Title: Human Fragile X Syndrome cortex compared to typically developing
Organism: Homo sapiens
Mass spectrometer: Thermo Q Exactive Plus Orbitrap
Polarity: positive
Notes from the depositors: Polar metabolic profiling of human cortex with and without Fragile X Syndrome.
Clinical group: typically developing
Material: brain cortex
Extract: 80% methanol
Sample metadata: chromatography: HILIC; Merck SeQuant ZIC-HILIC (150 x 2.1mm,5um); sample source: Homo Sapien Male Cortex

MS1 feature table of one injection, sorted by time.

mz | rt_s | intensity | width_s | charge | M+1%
990.993 | 676 | 1.1e5 | 16 | - | -
839.497 | 676 | 8.6e4 | 9 | - | -
935.773 | 676 | 8.2e4 | 19 | - | -
840.298 | 676 | 7.8e4 | 20 | - | -
931.384 | 676 | 6.7e4 | 10 | - | -
102.092 | 678 | 1.6e5 | 86 | - | -
840.700 | 678 | 1.6e5 | 19 | - | -
200.201 | 678 | 1.4e5 | 152 | - | -
884.420 | 678 | 1.3e5 | 19 | - | -
987.879 | 678 | 9.4e4 | 13 | - | -
989.586 | 678 | 8.2e4 | 19 | - | -
224.979 | 678 | 5.2e4 | 12 | - | -
215.154 | 679 | 5.1e5 | 7 | - | -
988.408 | 679 | 4.5e5 | 16 | - | -
934.053 | 679 | 4.5e5 | 15 | - | -
884.840 | 679 | 2.5e5 | 16 | - | -
840.499 | 679 | 2.4e5 | 7 | - | -
933.054 | 679 | 1.9e5 | 10 | - | -
934.221 | 679 | 1.7e5 | 13 | - | -
932.663 | 679 | 1.5e5 | 23 | - | -
156.158 | 679 | 1.1e5 | 18 | - | -
120.102 | 679 | 1.1e5 | 66 | - | -
94.066 | 679 | 7.1e4 | 6 | - | -
159.100 | 679 | 6.9e4 | 61 | - | -
991.353 | 679 | 6.5e4 | 10 | - | -
179.991 | 679 | 4.5e4 | 25 | - | -
884.735 | 681 | 4.3e5 | 15 | - | -
932.884 | 681 | 1.3e5 | 22 | - | -
885.050 | 681 | 1.2e5 | 15 | - | -
987.349 | 681 | 1.2e5 | 20 | - | -
97.992 | 681 | 1.0e5 | 86 | - | -
933.330 | 681 | 9.5e4 | 16 | - | -
991.114 | 681 | 9.0e4 | 13 | - | -
606.085 | 681 | 8.9e4 | 16 | - | -
883.630 | 681 | 8.4e4 | 13 | - | -
885.629 | 681 | 8.1e4 | 15 | - | -
988.996 | 682 | 2.1e5 | 23 | 1 | 37
933.886 | 684 | 5.8e5 | 25 | - | -
988.467 | 684 | 4.7e5 | 23 | - | -
932.997 | 684 | 2.1e5 | 9 | - | -
988.289 | 684 | 1.8e5 | 25 | - | -
932.940 | 684 | 1.6e5 | 20 | - | -
130.086 | 684 | 1.3e5 | 29 | - | -
989.819 | 684 | 1.0e5 | 13 | - | -
840.749 | 684 | 9.9e4 | 18 | - | -
659.669 | 684 | 5.8e4 | 19 | - | -
934.165 | 685 | 1.8e5 | 35 | - | -
884.524 | 687 | 2.7e5 | 26 | - | -
112.087 | 687 | 1.8e5 | 35 | - | -
840.800 | 687 | 6.3e4 | 15 | - | -
218.150 | 688 | 4.1e5 | 20 | - | -
146.980 | 688 | 3.9e5 | 6 | - | -
279.093 | 688 | 1.9e5 | 7 | - | -
714.725 | 688 | 1.4e5 | 6 | - | -
204.226 | 688 | 1.2e5 | 10 | - | -
281.107 | 688 | 1.1e5 | 15 | - | -
128.954 | 688 | 8.7e4 | 13 | - | -
84.012 | 688 | 7.9e4 | 61 | - | -
690.920 | 689 | 2.1e5 | 13 | - | -
990.879 | 689 | 1.3e5 | 13 | - | -
124.041 | 689 | 1.0e5 | 71 | - | -
690.648 | 691 | 2.5e5 | 10 | - | -
191.139 | 691 | 1.5e5 | 16 | - | -
344.185 | 691 | 1.2e5 | 13 | - | -
70.066 | 692 | 6.9e5 | 25 | - | -
760.179 | 692 | 3.2e5 | 12 | - | -
786.114 | 692 | 3.2e5 | 12 | - | -
633.595 | 692 | 3.1e5 | 19 | - | -
712.731 | 694 | 7.2e5 | 13 | - | -
712.636 | 694 | 5.7e5 | 19 | - | -
712.700 | 694 | 5.5e5 | 15 | - | -
670.658 | 694 | 5.0e5 | 12 | - | -
651.554 | 694 | 3.4e5 | 15 | - | -
814.190 | 694 | 2.8e5 | 9 | - | -
712.481 | 694 | 2.2e5 | 23 | - | -
671.011 | 694 | 2.1e5 | 10 | - | -
177.061 | 694 | 1.9e5 | 19 | - | -
735.045 | 694 | 1.4e5 | 12 | - | -
735.560 | 695 | 6.6e5 | 12 | - | -
712.668 | 695 | 6.0e5 | 13 | - | -
735.462 | 695 | 5.3e5 | 10 | - | -
735.625 | 695 | 5.1e5 | 13 | - | -
911.974 | 695 | 4.6e5 | 9 | - | -
712.511 | 695 | 4.6e5 | 17 | - | -
844.382 | 695 | 4.3e5 | 9 | - | -
735.592 | 695 | 4.0e5 | 12 | - | -
155.079 | 695 | 3.6e5 | 17 | - | -
651.127 | 695 | 3.6e5 | 7 | - | -
912.053 | 695 | 3.2e5 | 15 | - | -
876.782 | 695 | 3.2e5 | 15 | - | -
759.977 | 695 | 3.1e5 | 15 | - | -
633.567 | 695 | 2.9e5 | 16 | - | -
844.567 | 695 | 2.5e5 | 17 | - | -
876.975 | 695 | 2.2e5 | 7 | - | -
949.640 | 695 | 1.6e5 | 15 | - | -
689.618 | 695 | 1.5e5 | 13 | - | -
844.419 | 695 | 1.2e5 | 15 | - | -
691.103 | 697 | 7.1e5 | 10 | - | -
786.391 | 697 | 6.2e5 | 12 | - | -
670.806 | 697 | 5.8e5 | 12 | - | -
670.776 | 697 | 5.5e5 | 12 | - | -
651.640 | 697 | 5.0e5 | 15 | - | -
760.146 | 697 | 5.0e5 | 7 | - | -
786.220 | 697 | 4.9e5 | 12 | - | -
760.011 | 697 | 4.9e5 | 12 | - | -
760.078 | 697 | 4.7e5 | 12 | - | -
735.721 | 697 | 4.1e5 | 15 | - | -
670.924 | 697 | 4.1e5 | 13 | - | -
690.982 | 697 | 4.0e5 | 10 | 3 | 74
670.954 | 697 | 3.9e5 | 12 | - | -
712.574 | 697 | 3.9e5 | 13 | - | -
735.787 | 697 | 3.9e5 | 16 | - | -
651.698 | 697 | 3.9e5 | 16 | - | -
691.194 | 697 | 3.8e5 | 23 | - | -
712.855 | 697 | 3.7e5 | 15 | - | -
786.288 | 697 | 3.7e5 | 13 | - | -
651.525 | 697 | 3.5e5 | 13 | - | -
651.583 | 697 | 3.1e5 | 9 | - | -
177.087 | 697 | 3.0e5 | 17 | - | -
786.427 | 697 | 2.9e5 | 17 | - | -
712.825 | 697 | 2.4e5 | 9 | - | -
991.055 | 697 | 2.3e5 | 17 | - | -
760.313 | 697 | 1.9e5 | 22 | - | -
991.230 | 697 | 1.8e5 | 12 | - | -
670.249 | 697 | 1.3e5 | 15 | - | -
670.835 | 698 | 6.9e5 | 16 | - | -
691.072 | 698 | 6.5e5 | 12 | - | -
814.333 | 698 | 5.3e5 | 9 | - | -
651.755 | 698 | 5.3e5 | 15 | - | -
651.668 | 698 | 5.1e5 | 22 | - | -
651.612 | 698 | 4.8e5 | 15 | - | -
760.112 | 698 | 4.5e5 | 19 | - | -
877.051 | 698 | 4.5e5 | 7 | - | -
670.894 | 698 | 4.3e5 | 16 | - | -
712.544 | 698 | 4.2e5 | 15 | - | -
876.936 | 698 | 4.2e5 | 12 | - | -
735.528 | 698 | 4.1e5 | 7 | - | -
712.794 | 698 | 3.8e5 | 16 | - | -
670.865 | 698 | 3.6e5 | 25 | - | -
911.893 | 698 | 3.6e5 | 13 | - | -
691.254 | 698 | 3.4e5 | 16 | - | -
844.456 | 698 | 2.9e5 | 16 | - | -
670.600 | 698 | 2.9e5 | 10 | - | -
690.951 | 698 | 2.9e5 | 19 | 3 | 117
690.556 | 698 | 2.8e5 | 9 | - | -
651.841 | 698 | 2.7e5 | 16 | - | -
690.680 | 698 | 2.5e5 | 7 | - | -
949.762 | 698 | 2.1e5 | 19 | - | -
693.434 | 698 | 2.0e5 | 17 | - | -
911.815 | 698 | 1.9e5 | 10 | - | -
735.851 | 698 | 1.8e5 | 9 | - | -
116.090 | 698 | 1.5e5 | 20 | - | -
912.133 | 698 | 1.5e5 | 15 | - | -
693.678 | 698 | 1.3e5 | 13 | - | -
652.211 | 698 | 1.3e5 | 7 | - | -
691.012 | 700 | 6.0e5 | 15 | - | -
691.224 | 700 | 5.4e5 | 10 | - | -
712.762 | 700 | 4.5e5 | 16 | - | -
670.688 | 700 | 4.5e5 | 12 | - | -
949.887 | 700 | 4.3e5 | 15 | - | -
814.370 | 700 | 3.1e5 | 17 | - | -
693.587 | 700 | 2.9e5 | 16 | - | -
673.128 | 700 | 2.6e5 | 12 | - | -
949.718 | 700 | 2.4e5 | 15 | - | -
844.604 | 700 | 2.4e5 | 15 | - | -
844.345 | 700 | 1.9e5 | 15 | - | -
690.799 | 700 | 1.8e5 | 12 | - | -
693.496 | 700 | 1.7e5 | 12 | - | -
196.093 | 700 | 1.4e5 | 20 | - | -
691.163 | 701 | 6.3e5 | 12 | - | -
760.212 | 701 | 3.8e5 | 16 | - | -
786.253 | 701 | 3.6e5 | 13 | - | -
844.306 | 701 | 3.3e5 | 12 | - | -
735.430 | 701 | 2.8e5 | 16 | - | -
786.356 | 701 | 2.8e5 | 17 | - | -
633.512 | 701 | 2.5e5 | 13 | - | -
934.053 | 701 | 2.2e5 | 17 | - | -
633.539 | 701 | 2.1e5 | 20 | - | -
691.858 | 701 | 2.0e5 | 10 | - | -
693.526 | 701 | 1.8e5 | 17 | - | -
950.138 | 701 | 1.5e5 | 10 | - | -
691.133 | 703 | 7.5e5 | 13 | - | -
670.717 | 703 | 5.4e5 | 7 | - | -
693.618 | 703 | 2.2e5 | 13 | - | -
670.305 | 703 | 2.2e5 | 13 | - | -
652.182 | 703 | 1.7e5 | 10 | - | -
738.206 | 703 | 1.6e5 | 16 | - | -
635.733 | 703 | 1.4e5 | 10 | - | -
760.045 | 704 | 4.1e5 | 16 | - | -
633.623 | 704 | 2.8e5 | 10 | - | -
633.651 | 704 | 2.4e5 | 17 | - | -
760.279 | 704 | 2.3e5 | 20 | - | -
735.754 | 704 | 2.3e5 | 20 | - | -
715.135 | 704 | 2.1e5 | 17 | - | -
817.188 | 704 | 1.5e5 | 16 | - | -
142.948 | 707 | 1.6e5 | 64 | - | -
988.936 | 707 | 1.6e5 | 19 | - | -
673.864 | 707 | 1.3e5 | 15 | - | -
735.819 | 708 | 2.7e5 | 17 | - | -
714.642 | 708 | 2.0e5 | 17 | - | -
693.466 | 710 | 3.0e5 | 15 | - | -
715.104 | 710 | 2.6e5 | 13 | - | -
814.476 | 711 | 1.6e5 | 10 | - | -
183.110 | 711 | 1.0e5 | 17 | - | -
164.930 | 711 | 9.6e4 | 38 | - | -
220.925 | 711 | 9.4e4 | 44 | - | -
653.865 | 711 | 9.3e4 | 10 | - | -
988.643 | 713 | 2.4e5 | 22 | - | -
651.582 | 713 | 2.3e5 | 12 | - | -
884.788 | 713 | 1.4e5 | 10 | - | -
115.081 | 714 | 1.8e5 | 22 | - | -
814.298 | 714 | 7.4e4 | 6 | - | -
215.154 | 716 | 5.1e5 | 12 | - | -
988.408 | 716 | 1.3e5 | 39 | - | -
179.991 | 716 | 6.3e4 | 26 | - | -
933.942 | 719 | 2.2e5 | 10 | - | -
988.879 | 719 | 1.5e5 | 29 | - | -
659.670 | 719 | 1.4e5 | 18 | - | -
714.726 | 720 | 1.8e5 | 16 | - | -
884.840 | 720 | 8.9e4 | 9 | - | -
185.111 | 721 | 5.5e5 | 16 | - | -
690.919 | 721 | 1.2e5 | 6 | - | -
691.374 | 721 | 1.0e5 | 15 | - | -
158.083 | 721 | 9.7e4 | 10 | - | -
84.012 | 721 | 8.2e4 | 44 | - | -
163.054 | 721 | 8.0e4 | 38 | - | -
83.015 | 721 | 7.8e4 | 36 | - | -
95.086 | 721 | 6.2e4 | 9 | - | -
144.927 | 721 | 5.6e4 | 18 | - | -
203.007 | 723 | 1.7e5 | 70 | - | -
735.496 | 723 | 1.2e5 | 15 | - | -
673.070 | 723 | 9.6e4 | 10 | - | -
252.134 | 723 | 8.5e4 | 19 | - | -
250.038 | 724 | 2.8e5 | 19 | - | -
651.725 | 724 | 1.6e5 | 10 | - | -
651.697 | 724 | 1.5e5 | 16 | - | -
884.629 | 724 | 1.4e5 | 18 | - | -
786.289 | 724 | 1.1e5 | 12 | - | -
523.998 | 724 | 7.5e4 | 13 | - | -
760.278 | 724 | 5.8e4 | 10 | - | -
157.170 | 726 | 2.7e5 | 67 | - | -
651.640 | 726 | 1.3e5 | 13 | - | -
144.138 | 726 | 8.2e4 | 29 | - | -
201.973 | 726 | 7.7e4 | 29 | - | -
182.165 | 726 | 6.4e4 | 28 | - | -
651.783 | 727 | 1.3e5 | 26 | - | -
884.682 | 727 | 1.3e5 | 28 | - | -
659.747 | 727 | 1.3e5 | 57 | - | -
884.577 | 727 | 1.2e5 | 9 | - | -
690.889 | 727 | 1.1e5 | 10 | - | -
691.103 | 729 | 1.7e5 | 9 | - | -
714.475 | 729 | 1.0e5 | 42 | - | -
876.820 | 730 | 1.2e5 | 16 | - | -
428.275 | 730 | 6.0e4 | 26 | - | -
988.465 | 732 | 1.7e5 | 34 | - | -
128.954 | 732 | 1.6e5 | 44 | - | -
712.544 | 732 | 1.3e5 | 15 | - | -
128.107 | 732 | 7.5e4 | 22 | - | -
193.134 | 732 | 6.1e4 | 13 | - | -
487.213 | 733 | 1.3e5 | 19 | - | -
176.961 | 733 | 5.4e4 | 6 | - | -
141.091 | 733 | 4.6e4 | 10 | - | -
146.980 | 735 | 1.4e5 | 41 | - | -
100.025 | 735 | 6.8e4 | 36 | - | -
989.056 | 735 | 6.4e4 | 9 | - | -
76.076 | 735 | 5.3e4 | 7 | - | -
325.160 | 736 | 9.9e4 | 19 | - | -
114.128 | 736 | 6.6e4 | 31 | - | -
142.086 | 736 | 4.7e4 | 15 | - | -
712.667 | 738 | 9.5e4 | 15 | - | -
651.052 | 738 | 6.8e4 | 16 | - | -
150.058 | 738 | 6.3e4 | 15 | - | -
277.199 | 738 | 5.4e4 | 12 | - | -
988.525 | 739 | 1.8e5 | 12 | - | -
178.035 | 739 | 7.0e4 | 26 | - | -
157.134 | 739 | 6.3e4 | 31 | - | -
241.180 | 740 | 4.8e4 | 10 | - | -
933.607 | 742 | 2.6e5 | 10 | - | -
735.689 | 742 | 1.5e5 | 6 | - | -
760.145 | 742 | 9.4e4 | 9 | - | -
786.220 | 742 | 9.0e4 | 12 | - | -
133.101 | 742 | 6.9e4 | 26 | - | -
339.264 | 742 | 5.8e4 | 32 | - | -
210.197 | 743 | 7.3e4 | 32 | - | -
760.045 | 745 | 1.0e5 | 7 | - | -
814.369 | 745 | 8.3e4 | 23 | - | -
156.158 | 745 | 7.0e4 | 34 | - | -
95.086 | 745 | 6.3e4 | 18 | - | -
651.669 | 746 | 1.8e5 | 13 | - | -
107.071 | 746 | 7.9e4 | 31 | - | -
714.893 | 748 | 1.1e5 | 23 | - | -
289.041 | 748 | 6.5e4 | 6 | - | -
158.165 | 748 | 5.8e4 | 28 | - | -
83.050 | 748 | 5.2e4 | 13 | - | -
254.147 | 749 | 1.5e5 | 20 | - | -
130.080 | 749 | 1.3e5 | 22 | - | -
884.893 | 749 | 1.1e5 | 10 | - | -
991.496 | 749 | 1.0e5 | 17 | - | -
183.186 | 749 | 8.2e4 | 26 | - | -
159.100 | 749 | 7.9e4 | 35 | - | -
161.096 | 749 | 6.3e4 | 38 | - | -
214.155 | 751 | 2.8e5 | 19 | - | -
215.139 | 751 | 1.4e5 | 22 | - | -
443.253 | 751 | 1.2e5 | 23 | - | -
218.186 | 752 | 3.3e5 | 41 | - | -
130.091 | 752 | 2.1e5 | 9 | - | -
670.747 | 752 | 1.8e5 | 28 | - | -
212.106 | 752 | 1.3e5 | 35 | - | -
84.084 | 752 | 1.1e5 | 16 | - | -
197.128 | 752 | 9.6e4 | 20 | - | -
132.090 | 752 | 8.4e4 | 9 | - | -
226.086 | 752 | 8.3e4 | 32 | - | -
212.087 | 752 | 8.0e4 | 6 | - | -
96.045 | 752 | 7.4e4 | 32 | - | -
735.593 | 754 | 2.4e5 | 12 | - | -
258.061 | 754 | 1.2e5 | 14 | - | -
800.525 | 754 | 5.7e4 | 14 | - | -
109.101 | 754 | 5.7e4 | 28 | - | -
670.895 | 755 | 2.0e5 | 13 | - | -
360.033 | 755 | 1.9e5 | 14 | - | -
167.082 | 755 | 1.6e5 | 32 | - | -
194.045 | 755 | 1.3e5 | 19 | - | -
468.182 | 755 | 1.2e5 | 12 | - | -
212.055 | 755 | 9.9e4 | 17 | - | -
147.095 | 755 | 9.2e4 | 12 | - | -
198.112 | 755 | 8.8e4 | 17 | - | -
148.110 | 756 | 3.8e5 | 22 | - | -
670.835 | 756 | 2.6e5 | 23 | - | -
691.103 | 756 | 2.3e5 | 14 | - | -
714.559 | 756 | 1.8e5 | 32 | - | -
884.734 | 756 | 1.6e5 | 29 | - | -
490.151 | 756 | 9.8e4 | 9 | - | -
212.085 | 756 | 8.2e4 | 29 | - | -
184.073 | 756 | 8.0e4 | 23 | - | -
884.524 | 756 | 6.3e4 | 9 | - | -
304.066 | 758 | 4.1e5 | 19 | - | -
367.135 | 758 | 3.2e5 | 20 | - | -
112.076 | 758 | 2.3e5 | 23 | - | -
101.108 | 758 | 1.5e5 | 26 | - | -
413.164 | 758 | 9.6e4 | 22 | - | -
85.078 | 758 | 7.3e4 | 12 | - | -
213.094 | 758 | 7.0e4 | 19 | - | -
366.041 | 759 | 2.0e5 | 19 | - | -
276.071 | 759 | 1.7e5 | 19 | - | -
988.467 | 759 | 1.6e5 | 17 | - | -
714.809 | 759 | 1.5e5 | 42 | - | -
173.128 | 759 | 1.1e5 | 23 | - | -
82.066 | 759 | 1.0e5 | 28 | - | -
80.050 | 759 | 8.2e4 | 61 | - | -
933.663 | 761 | 3.2e5 | 28 | - | -
315.188 | 761 | 3.0e5 | 22 | - | -
147.105 | 761 | 1.8e5 | 25 | - | -
714.726 | 761 | 1.6e5 | 22 | - | -
286.056 | 761 | 1.4e5 | 17 | - | -
204.171 | 761 | 1.3e5 | 30 | - | -
172.170 | 761 | 8.2e4 | 65 | - | -
241.180 | 761 | 5.7e4 | 12 | - | -
210.109 | 762 | 3.5e5 | 35 | - | -
147.108 | 762 | 2.5e5 | 9 | - | -
345.062 | 762 | 1.4e5 | 20 | - | -
670.718 | 762 | 1.3e5 | 10 | - | -
214.099 | 762 | 1.1e5 | 44 | - | -
293.218 | 762 | 1.1e5 | 19 | - | -
714.977 | 762 | 8.3e4 | 15 | - | -
100.025 | 762 | 7.3e4 | 22 | - | -
95.050 | 762 | 5.5e4 | 17 | - | -
933.552 | 764 | 1.6e5 | 32 | - | -
94.066 | 764 | 1.5e5 | 48 | - | -
337.169 | 764 | 1.4e5 | 28 | - | -
150.058 | 765 | 7.9e4 | 22 | - | -
435.146 | 765 | 6.2e4 | 6 | - | -
113.060 | 765 | 6.0e4 | 10 | - | -
185.069 | 767 | 1.5e5 | 30 | - | -
110.060 | 767 | 6.4e4 | 12 | - | -
191.077 | 768 | 5.5e5 | 33 | - | -
193.122 | 768 | 6.4e4 | 16 | - | -
209.075 | 769 | 1.9e5 | 29 | - | -
250.051 | 769 | 1.9e5 | 16 | - | -
884.788 | 769 | 1.3e5 | 10 | - | -
193.134 | 769 | 5.6e4 | 17 | - | -
271.143 | 771 | 1.3e5 | 55 | - | -
884.680 | 771 | 1.1e5 | 9 | - | -
267.059 | 771 | 9.2e4 | 36 | - | -
172.116 | 771 | 8.2e4 | 23 | - | -
156.102 | 771 | 7.2e4 | 30 | - | -
142.086 | 771 | 6.8e4 | 35 | - | -
884.630 | 772 | 2.2e5 | 15 | - | -
988.583 | 772 | 1.9e5 | 32 | - | -
884.840 | 772 | 1.4e5 | 20 | - | -
735.559 | 772 | 1.3e5 | 13 | - | -
289.041 | 772 | 6.7e4 | 9 | - | -
249.067 | 772 | 6.0e4 | 12 | - | -
109.101 | 772 | 5.9e4 | 13 | - | -
116.062 | 772 | 5.3e4 | 9 | - | -
714.559 | 774 | 9.1e4 | 9 | - | -
172.133 | 774 | 5.9e4 | 12 | - | -
220.925 | 775 | 8.4e4 | 25 | - | -
691.101 | 777 | 1.3e5 | 12 | - | -
175.110 | 778 | 2.8e5 | 22 | - | -
884.893 | 778 | 8.8e4 | 12 | - | -
